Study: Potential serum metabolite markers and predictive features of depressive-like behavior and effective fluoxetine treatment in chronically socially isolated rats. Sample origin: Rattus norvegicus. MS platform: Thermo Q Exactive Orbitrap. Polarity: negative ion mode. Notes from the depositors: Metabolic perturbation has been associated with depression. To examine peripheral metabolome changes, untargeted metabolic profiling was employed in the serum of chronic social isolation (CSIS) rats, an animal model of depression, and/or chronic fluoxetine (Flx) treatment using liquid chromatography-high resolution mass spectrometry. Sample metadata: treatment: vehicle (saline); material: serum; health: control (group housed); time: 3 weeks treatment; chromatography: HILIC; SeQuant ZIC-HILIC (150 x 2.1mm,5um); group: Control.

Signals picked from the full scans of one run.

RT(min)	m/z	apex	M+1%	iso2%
29.07	66.0097	1.0e5	-	-
29.07	71.0139	5.7e4	-	-
29.07	138.0320	3.6e4	-	-
29.07	89.0475	2.6e4	-	-
29.07	216.8811	1.1e4	-	-
29.13	90.0284	4.1e5	-	-
29.13	119.9484	1.6e5	-	-
29.13	89.0016	1.2e4	-	-
29.24	129.0570	1.3e5	-	-
29.24	89.0227	9.8e4	-	-
29.24	91.0293	9.6e4	-	-
29.24	120.9025	4.2e4	-	-
29.30	83.0255	9.0e4	-	-
29.30	89.0465	1.4e4	-	-
29.35	289.9020	1.0e4	-	-
29.47	89.0348	1.4e4	-	-
29.58	120.9025	4.0e4	-	-
29.58	137.0257	2.0e4	-	-
29.58	140.9873	8.8e3	-	-
29.64	92.0352	2.3e5	-	-
29.64	89.0033	1.9e4	-	-
29.81	116.9085	1.5e5	-	-
29.81	89.0223	1.1e5	-	-
29.81	115.9221	6.8e4	-	-
29.87	118.9054	1.6e5	-	-
29.87	129.0570	1.0e5	-	-
29.87	120.9025	4.9e4	-	-
29.87	152.8847	1.1e4	-	-
29.93	132.8690	1.1e5	-	-
29.93	89.0155	1.4e4	-	-
29.93	89.0341	1.3e4	-	-
30.22	150.8877	1.1e4	-	-
30.28	92.9287	1.6e5	-	-
30.28	116.9299	1.4e5	-	-
30.28	134.8959	1.3e5	-	-
30.28	132.8691	1.3e5	-	-
30.28	125.9301	2.4e4	-	-
30.28	201.0234	8.4e3	-	-
30.33	91.0043	3.3e5	-	-
30.39	90.0284	3.6e5	-	-
30.39	144.9246	5.0e4	-	-
30.39	73.9707	3.6e4	-	-
30.45	94.9258	1.0e5	-	-
30.45	121.9454	8.8e4	-	-
30.51	83.0255	1.1e5	-	-
30.51	138.0320	3.7e4	-	-
30.56	91.0043	3.5e5	-	-
30.56	86.0002	2.6e5	-	-
30.56	75.0090	1.0e5	-	-
30.56	129.0570	9.6e4	-	-
30.56	66.0097	8.4e4	4	-
30.62	137.0256	1.7e4	-	-
30.86	121.9454	8.3e4	-	-
30.86	137.0257	1.6e4	-	-
30.91	87.0094	3.0e5	-	-
30.91	103.0411	7.0e4	-	-
30.97	86.0001	2.4e5	-	-
30.97	92.9287	1.6e5	-	-
30.97	94.9258	1.1e5	-	-
30.97	89.0471	1.7e4	-	-
31.21	132.8691	1.3e5	-	-
31.21	115.9220	1.1e5	-	-
31.21	83.0255	8.7e4	-	-
31.21	89.0341	1.1e4	-	-
31.27	116.9085	1.6e5	-	-
31.27	118.9054	1.5e5	3	35
31.27	94.9258	1.1e5	-	-
31.27	66.0097	7.8e4	-	-
31.33	75.0090	8.7e4	-	-
31.33	137.0258	1.5e4	-	-
31.62	126.9372	1.8e5	-	-
31.68	116.9085	1.7e5	-	-
31.68	134.8959	1.3e5	-	-
31.68	83.0255	1.0e5	-	-
31.68	66.0097	9.8e4	-	-
31.68	75.0089	9.0e4	-	-
31.68	96.0099	6.0e4	-	-
31.68	125.9301	2.2e4	-	-
31.74	144.9246	5.5e4	-	-
31.86	89.0029	1.6e4	-	-
31.92	134.8962	9.8e4	-	-
32.03	137.0257	1.4e4	-	-
32.09	87.0094	2.6e5	-	-
32.09	75.0090	8.9e4	-	-
32.09	83.0255	8.7e4	-	-
32.09	91.0293	5.3e4	-	-
32.09	138.0320	3.2e4	-	-
32.15	91.0043	3.0e5	-	-
32.56	91.0043	2.9e5	-	-
